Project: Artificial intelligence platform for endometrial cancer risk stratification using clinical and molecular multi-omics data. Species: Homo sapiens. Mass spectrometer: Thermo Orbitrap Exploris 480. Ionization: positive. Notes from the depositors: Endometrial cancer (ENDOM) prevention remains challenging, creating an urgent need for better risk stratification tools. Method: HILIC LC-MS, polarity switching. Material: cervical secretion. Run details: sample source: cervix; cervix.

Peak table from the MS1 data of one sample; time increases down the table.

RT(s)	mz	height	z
210	757.835	1.3e6	-
210	604.383	1.0e6	1
210	673.528	1.0e6	1
210	818.521	1.0e6	2
210	123.055	8.8e5	-
210	343.223	6.6e5	-
210	697.526	5.3e5	1
210	366.264	4.9e5	-
210	862.624	4.9e5	1
210	900.580	3.9e5	-
210	465.317	3.9e5	-
210	520.378	3.8e5	-
210	534.348	3.0e5	-
210	530.358	2.5e5	-
210	136.058	2.4e5	-
211	555.354	1.9e6	1
211	550.386	1.5e6	1
211	365.205	1.3e6	1
211	341.305	1.1e6	1
211	569.342	8.8e5	-
211	551.692	8.5e5	-
211	884.607	5.6e5	1
211	520.508	5.6e5	-
211	327.228	4.9e5	-
211	844.614	4.9e5	1
211	905.594	4.2e5	-
211	827.663	3.9e5	1
211	949.517	3.7e5	-
211	113.071	2.6e5	-
212	858.525	1.4e6	1
212	371.290	7.5e5	-
212	947.502	6.3e5	1
212	494.360	4.4e5	-
212	856.510	2.7e5	-
212	590.416	2.6e5	-
212	653.549	1.7e6	1
212	566.322	1.5e6	-
212	840.532	1.1e6	2
212	566.368	9.8e5	3
212	548.372	6.8e5	-
212	907.529	5.8e5	1
212	897.488	5.5e5	1
212	495.390	4.4e5	-
212	649.519	3.7e5	-
212	662.471	3.3e5	-
212	594.281	3.3e5	-
212	229.155	2.8e5	-
212	880.505	2.7e5	-
213	625.519	3.4e6	1
213	812.543	3.2e6	1
213	836.543	3.2e6	1
213	925.520	1.8e6	1
213	887.564	1.3e6	1
213	506.360	1.3e6	1
213	881.514	1.1e6	1
213	655.565	1.1e6	1
213	555.855	1.0e6	2
213	931.526	7.9e5	1
213	874.498	6.5e5	1
213	933.543	6.2e5	1
213	904.592	5.9e5	-
213	492.344	5.3e5	-
213	850.499	4.7e5	2
213	840.575	4.6e5	-
213	284.973	4.2e5	-
213	527.380	3.8e5	-
213	100.051	3.3e5	-
213	301.118	3.2e5	-
213	841.641	3.2e5	-
213	564.329	3.1e5	-
213	620.500	2.9e5	-
213	503.254	2.4e5	-
214	623.503	2.6e6	1
214	560.312	2.2e6	1
214	911.557	1.3e6	1
214	834.525	1.3e6	1
214	340.248	1.2e6	-
214	250.202	8.5e5	-
214	502.326	8.3e5	1
214	442.328	6.8e5	-
214	905.514	6.6e5	1
214	851.501	6.3e5	-
214	715.538	5.7e5	-
214	808.512	5.3e5	-
214	923.502	4.1e5	-
214	606.450	3.7e5	-
214	921.487	3.6e5	-
214	336.070	3.4e5	-
214	399.268	2.9e5	-
214	418.282	2.7e5	-
214	413.265	2.6e5	-
214	613.519	2.6e5	-
214	581.043	7.9e5	3
214	578.418	6.6e5	-
214	268.999	5.0e5	-
214	330.264	4.9e5	-
214	289.158	3.7e5	-
214	873.011	3.1e5	-
214	832.508	3.0e5	-
214	320.097	2.8e5	-
214	160.039	2.5e5	-
215	466.329	3.0e6	1
215	112.051	1.2e6	-
215	883.529	8.4e5	-
215	128.143	5.7e5	-
215	377.301	5.5e5	-
215	488.311	5.3e5	-
215	618.485	4.3e5	-
215	568.854	3.4e5	-
215	899.502	3.2e5	-
215	136.087	3.2e5	-
215	833.513	2.9e5	-
215	435.247	2.8e5	-
215	107.049	2.5e5	-
216	558.295	2.5e6	1
216	230.115	2.5e6	1
216	464.314	2.2e6	1
216	577.367	1.9e6	2
216	592.469	1.5e6	1
216	862.547	1.5e6	2
216	417.278	9.9e5	-
216	127.098	8.7e5	-
216	242.079	7.4e5	-
216	596.299	5.1e5	-
216	439.260	4.3e5	-
216	486.296	3.8e5	-
216	361.274	3.8e5	-
216	201.160	3.8e5	-
216	594.484	3.8e5	-
216	828.515	3.5e5	-
216	901.518	3.5e5	-
216	612.272	3.1e5	-
216	303.067	3.0e5	-
216	605.550	2.6e6	1
216	572.370	1.1e6	-
216	246.089	1.0e6	-
216	552.402	8.8e5	1
216	499.349	8.2e5	-
216	222.116	7.2e5	-
216	789.546	6.4e5	-
216	810.527	6.2e5	1
216	103.054	5.4e5	-
216	415.260	4.8e5	-
216	345.275	4.7e5	-
216	186.076	2.8e5	-
216	534.269	2.5e5	-
217	570.355	1.0e6	1
217	490.352	2.9e5	-
218	550.386	2.4e6	1
218	302.064	2.4e6	-
218	328.248	2.3e6	1
218	255.171	1.1e6	-
218	590.455	7.7e5	-
218	564.439	7.4e5	1
218	417.340	2.6e5	-
218	351.226	2.4e5	-
218	507.248	2.3e5	-
218	566.322	1.9e6	1
218	599.380	1.8e6	2
218	577.519	1.6e6	1
218	790.559	1.5e6	1
218	788.544	1.4e6	-
218	885.552	1.2e6	1
218	548.371	1.2e6	-
218	595.718	1.1e6	3
218	460.280	8.8e5	-
218	231.170	8.7e5	-
218	590.321	7.0e5	-
218	606.296	5.3e5	-
218	476.254	3.8e5	-
218	246.097	3.6e5	-
218	503.253	3.0e5	-
218	215.176	3.0e5	-
218	762.528	2.8e5	-
218	209.130	2.6e5	-
218	536.369	2.5e5	-
219	582.296	1.5e6	1
219	487.279	1.4e6	1
219	857.515	7.6e5	-
219	178.144	6.4e5	-
219	257.175	5.0e5	-
219	115.087	4.3e5	-
219	367.140	3.5e5	-
219	895.025	3.5e5	2
219	609.844	3.4e5	-
219	466.352	3.4e5	-
219	886.064	3.3e5	-
219	507.363	3.1e5	-
219	717.553	2.7e5	-
219	202.969	2.6e5	-
220	884.562	1.5e6	2
220	265.112	1.1e6	-
220	144.081	1.1e6	-
220	339.289	7.0e5	1
220	615.484	4.8e5	-
220	549.487	4.1e5	-
220	917.038	3.4e5	1
220	692.482	3.4e5	-
220	482.263	3.0e5	-
220	336.215	2.5e5	-
220	454.271	2.4e5	-
220	146.060	3.3e6	-
220	510.356	2.2e6	1
220	906.572	1.5e6	2
220	610.394	1.2e6	3
220	442.353	8.3e5	1
220	485.264	7.2e5	-
220	493.281	6.7e5	-
220	483.364	5.1e5	-
220	536.407	4.8e5	-
220	338.232	4.7e5	-
220	313.274	4.4e5	-
220	591.372	3.9e5	-
220	279.134	3.8e5	-
220	255.160	3.8e5	-
220	209.086	2.4e5	-
220	626.072	2.4e5	3
220	301.118	2.3e5	-
220	248.141	2.3e5	-
221	285.100	3.0e6	1
221	558.296	2.7e6	1
221	621.393	2.2e6	2
221	170.060	1.2e6	-
221	118.065	9.2e5	-
221	444.369	8.4e5	1
221	483.248	8.0e5	-
221	504.344	7.0e5	-
221	532.337	5.9e5	-
221	515.263	4.5e5	-
221	631.857	4.0e5	-
221	952.105	3.7e5	-
221	499.222	3.5e5	-
221	178.134	3.2e5	-
221	125.107	2.6e5	-
221	258.111	2.4e5	-
221	143.073	2.3e5	-
221	916.568	2.3e5	-
222	459.248	3.0e6	1
222	499.348	1.0e6	-
222	384.274	8.8e5	1
222	991.672	5.4e5	-
222	620.057	3.4e5	-
222	333.275	3.3e5	-
222	530.324	3.0e5	-
222	87.044	2.9e5	-
222	210.053	2.8e5	-
222	423.247	2.7e5	-
222	130.065	2.4e5	-
222	478.329	1.7e6	1
222	146.118	6.3e5	-
222	576.280	4.6e5	-
222	653.871	4.5e5	-
222	939.051	4.3e5	2
222	640.747	3.6e5	-
223	928.587	1.4e6	2
223	510.392	1.3e6	-
223	526.292	1.2e6	1
223	302.233	1.1e6	1
223	475.222	8.4e5	1
223	516.306	6.8e5	-
223	440.337	5.3e5	-
223	91.054	4.4e5	-
223	508.340	4.1e5	-
223	528.307	3.9e5	-
223	387.249	3.8e5	-
223	409.231	3.7e5	-
223	212.128	2.5e5	-
223	600.324	2.5e5	-
224	508.376	3.2e6	1
224	502.292	2.6e6	1
224	625.070	1.9e6	3
224	530.358	5.8e5	-
224	532.280	4.1e5	-
224	644.911	3.1e5	-
224	590.375	3.0e5	-
224	462.342	3.0e5	-
224	877.542	2.6e5	-
224	532.373	2.4e5	-
224	506.327	2.3e5	-
224	921.563	2.3e5	2
224	198.076	2.2e5	-
224	416.337	2.0e6	1
224	639.745	1.6e6	3
224	950.600	1.5e6	2
224	252.121	1.1e6	-
224	504.306	1.0e6	1
224	222.110	6.5e5	-
224	230.139	3.8e5	-
224	520.280	3.4e5	-
224	154.123	3.4e5	-
224	268.095	3.2e5	-
224	634.894	2.9e5	-
224	678.467	2.8e5	-
224	251.139	2.8e5	-
224	620.388	2.6e5	-
225	480.309	3.0e6	1
225	524.274	5.7e5	-
225	414.321	4.7e5	-
225	646.721	2.9e5	-
225	330.102	2.6e5	-
225	462.297	2.3e5	-
225	194.102	2.2e5	-
226	482.360	2.9e6	1
226	643.406	1.7e6	2
226	973.616	5.7e5	-
226	634.401	4.1e5	-
226	655.424	3.8e5	-
226	961.064	3.4e5	2
226	468.309	1.8e6	1
226	412.306	8.2e5	1
226	983.580	3.3e5	-
226	500.275	3.1e5	-
227	478.293	1.3e6	1
227	972.613	9.7e5	2
227	300.217	6.1e5	-
227	313.098	4.4e5	-
227	490.291	3.3e5	-
227	974.117	3.2e5	-
227	635.065	2.5e5	-
227	356.243	2.4e5	-
228	266.137	1.9e6	1
228	665.420	1.8e6	2
228	654.420	1.8e6	3
228	454.293	1.6e6	1
228	669.096	1.6e6	3
228	297.124	1.0e6	1
228	351.189	5.8e5	-
228	226.144	5.3e5	-
228	476.275	3.4e5	-
228	559.221	3.3e5	-
228	85.029	3.2e5	-
228	319.106	2.4e5	-
228	661.397	2.4e5	3
228	282.111	7.1e5	-
228	315.134	5.2e5	1
228	675.884	4.1e5	-
228	236.186	3.1e5	-
229	994.626	9.7e5	2
229	229.144	4.5e5	-
229	517.588	3.7e5	-
229	697.897	3.3e5	2
229	1005.090	2.4e5	2
230	414.300	2.3e6	1
230	388.306	1.1e6	1
230	386.290	5.6e5	-
230	432.311	4.8e5	1
230	472.303	4.3e5	1
230	494.286	2.4e5	-
230	488.277	2.4e5	-
230	683.771	1.6e6	3
230	1016.639	8.4e5	2
230	536.334	3.5e5	-
230	664.413	3.1e5	3
230	294.102	2.5e5	-
231	679.512	1.7e6	1
231	687.433	1.5e6	2
231	528.343	3.4e5	2
231	332.118	3.2e5	-
231	540.332	3.1e5	2
231	719.910	2.7e5	-
231	690.747	2.4e5	3
232	698.446	1.6e6	3
232	701.494	1.1e6	1
232	111.092	8.5e5	-
232	678.427	2.9e5	-
232	135.092	2.9e5	-
232	478.975	2.7e5	3
232	88.112	2.3e5	-
232	709.947	1.1e6	-
232	528.594	3.3e5	2
232	493.651	2.9e5	-
232	1049.118	2.8e5	2
232	705.423	2.5e5	3
233	137.046	3.5e6	1
233	713.122	1.6e6	3
233	116.107	1.1e6	-
233	175.071	7.3e5	-
233	101.107	5.0e5	-
233	539.601	4.8e5	-
233	550.357	4.7e5	2
233	550.607	4.2e5	2
233	409.231	3.5e5	-
233	539.851	3.2e5	-
233	741.924	2.5e5	2
234	291.070	3.3e6	1
234	240.121	1.8e6	1
234	1038.652	9.5e5	2
234	218.139	7.3e5	-
234	172.133	3.4e5	-
234	159.028	3.3e5	-
234	256.095	3.2e5	-
234	312.217	3.2e6	1
234	709.446	1.7e6	1
234	1060.665	1.2e6	2
234	109.101	4.1e5	-
234	280.191	3.5e5	-
234	373.233	3.0e5	-
234	562.845	2.8e5	2
234	217.155	2.6e5	-
234	614.385	2.4e5	-
